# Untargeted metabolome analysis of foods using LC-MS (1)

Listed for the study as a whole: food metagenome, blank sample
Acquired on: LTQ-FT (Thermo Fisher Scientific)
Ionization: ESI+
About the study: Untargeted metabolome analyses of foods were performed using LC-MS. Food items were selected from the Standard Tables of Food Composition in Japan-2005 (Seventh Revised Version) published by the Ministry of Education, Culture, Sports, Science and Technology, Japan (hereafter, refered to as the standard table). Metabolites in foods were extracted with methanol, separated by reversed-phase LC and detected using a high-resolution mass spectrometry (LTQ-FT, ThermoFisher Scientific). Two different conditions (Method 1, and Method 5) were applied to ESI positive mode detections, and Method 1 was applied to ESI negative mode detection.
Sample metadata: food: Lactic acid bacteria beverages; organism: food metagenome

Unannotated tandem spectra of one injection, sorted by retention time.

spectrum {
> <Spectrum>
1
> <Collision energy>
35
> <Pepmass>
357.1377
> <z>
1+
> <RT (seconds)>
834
MZ	rel_int
351.2399	5.32
348.2279	12.14
339.1857	100.00
325.2164	6.87
321.0053	3.30
315.2757	3.09
311.2278	4.21
304.2007	3.17
297.1872	4.80
291.9695	3.68
290.7580	12.67
289.7436	7.24
289.1081	3.43
267.0010	4.56
265.1281	5.33
249.2104	3.15
231.2600	7.04
227.0590	11.57
199.1061	7.46
182.1200	5.51
173.1640	3.25
164.9721	5.33
162.8179	4.14
}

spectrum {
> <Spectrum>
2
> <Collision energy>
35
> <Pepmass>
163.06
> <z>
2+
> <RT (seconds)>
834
MZ	rel_int
144.8416	100.00
134.8990	49.41
126.9725	8.29
116.9066	75.05
114.9379	4.15
102.8106	3.86
96.9328	4.49
}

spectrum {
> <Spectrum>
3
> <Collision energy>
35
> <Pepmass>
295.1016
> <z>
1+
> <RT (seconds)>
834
MZ	rel_int
277.2202	100.00
267.0893	8.87
265.0797	16.99
259.0664	36.13
252.2152	4.14
251.1684	3.11
249.0541	4.92
240.9788	3.06
234.9202	47.05
226.0838	4.41
216.8269	23.03
210.7920	3.81
205.0868	6.63
204.2432	8.71
199.2365	12.89
192.8622	8.67
177.0240	8.48
163.0578	3.04
145.0371	6.90
143.9240	8.00
127.0521	3.15
118.8383	8.48
}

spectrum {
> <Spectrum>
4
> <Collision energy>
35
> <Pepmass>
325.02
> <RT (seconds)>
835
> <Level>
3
MZ	rel_int
306.8606	18.86
304.5588	11.79
294.8975	7.65
289.1185	100.00
288.4392	94.38
271.2075	77.10
258.7322	28.91
252.6201	33.06
246.9961	20.69
242.8732	11.01
241.1048	29.27
229.1748	24.02
199.2227	14.87
194.8347	33.37
162.9449	32.84
144.9413	13.78
}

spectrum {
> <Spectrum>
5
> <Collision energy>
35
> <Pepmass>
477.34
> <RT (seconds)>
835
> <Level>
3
MZ	rel_int
469.9691	3.94
468.4450	60.50
460.0508	33.89
459.3566	65.67
450.4476	6.15
444.9837	24.01
444.3281	100.00
438.7990	4.04
424.1678	4.84
407.5681	4.61
261.0540	11.09
233.2054	6.74
}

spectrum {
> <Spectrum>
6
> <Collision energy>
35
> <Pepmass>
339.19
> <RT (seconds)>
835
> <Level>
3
MZ	rel_int
321.2383	12.83
303.2974	20.30
295.3225	18.54
293.0690	39.01
237.0385	12.27
224.7861	6.71
210.1504	100.00
164.0781	6.36
163.3123	6.26
}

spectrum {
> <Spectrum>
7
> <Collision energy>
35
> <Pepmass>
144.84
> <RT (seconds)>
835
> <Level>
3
MZ	rel_int
126.9787	100.00
116.7870	7.24
114.8917	15.99
108.9734	16.85
98.9964	60.89
86.9657	3.76
84.9082	28.44
70.7909	4.77
}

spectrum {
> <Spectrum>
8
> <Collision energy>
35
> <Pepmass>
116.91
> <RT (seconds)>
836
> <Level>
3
MZ	rel_int
98.9214	100.00
72.9501	5.12
70.7999	17.46
68.9618	21.94
52.9531	5.58
}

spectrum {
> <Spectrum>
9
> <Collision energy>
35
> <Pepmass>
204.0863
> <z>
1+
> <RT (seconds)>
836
MZ	rel_int
187.0882	4.80
186.0024	67.24
167.9373	100.00
163.0341	4.69
161.9854	5.75
156.0323	24.84
149.9346	5.05
144.9741	21.14
143.9302	95.46
137.9084	22.07
126.8914	10.04
125.9412	57.91
113.9786	40.80
96.0242	8.56
84.8882	5.61
83.9845	7.79
}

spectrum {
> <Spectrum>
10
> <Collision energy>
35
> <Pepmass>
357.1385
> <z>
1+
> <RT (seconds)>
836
MZ	rel_int
347.8109	10.51
339.0925	100.00
338.1721	6.15
325.0960	14.94
321.0885	15.20
267.1579	3.69
265.9358	3.10
241.0511	7.09
227.0446	9.59
211.1650	9.22
195.0172	6.54
172.9373	3.18
166.8286	4.06
165.0269	4.10
162.8468	6.18
146.9606	3.07
}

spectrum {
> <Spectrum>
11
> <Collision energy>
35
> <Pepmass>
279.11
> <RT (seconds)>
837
MZ	rel_int
261.1277	100.00
251.1682	6.12
249.1107	8.56
242.8843	55.66
237.2237	4.64
236.1459	5.06
234.8642	9.20
233.0553	9.35
231.1503	19.26
224.9533	30.64
219.0793	21.85
214.9364	5.50
213.1545	4.34
207.0706	3.60
205.2074	5.49
200.8256	6.47
177.0745	4.10
164.9602	35.06
162.8741	7.89
}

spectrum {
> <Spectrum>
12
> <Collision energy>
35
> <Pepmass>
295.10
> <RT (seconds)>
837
MZ	rel_int
286.2389	4.43
277.0102	100.00
266.9678	6.88
265.2346	9.44
258.9419	55.22
250.0801	5.22
249.0356	11.82
240.8887	4.22
234.9349	14.09
229.0695	3.93
221.0999	3.08
216.9278	21.78
204.9884	12.20
199.0594	3.03
181.1803	3.58
163.0164	7.49
147.0544	3.44
144.8337	4.69
126.9966	11.03
85.0205	5.70
}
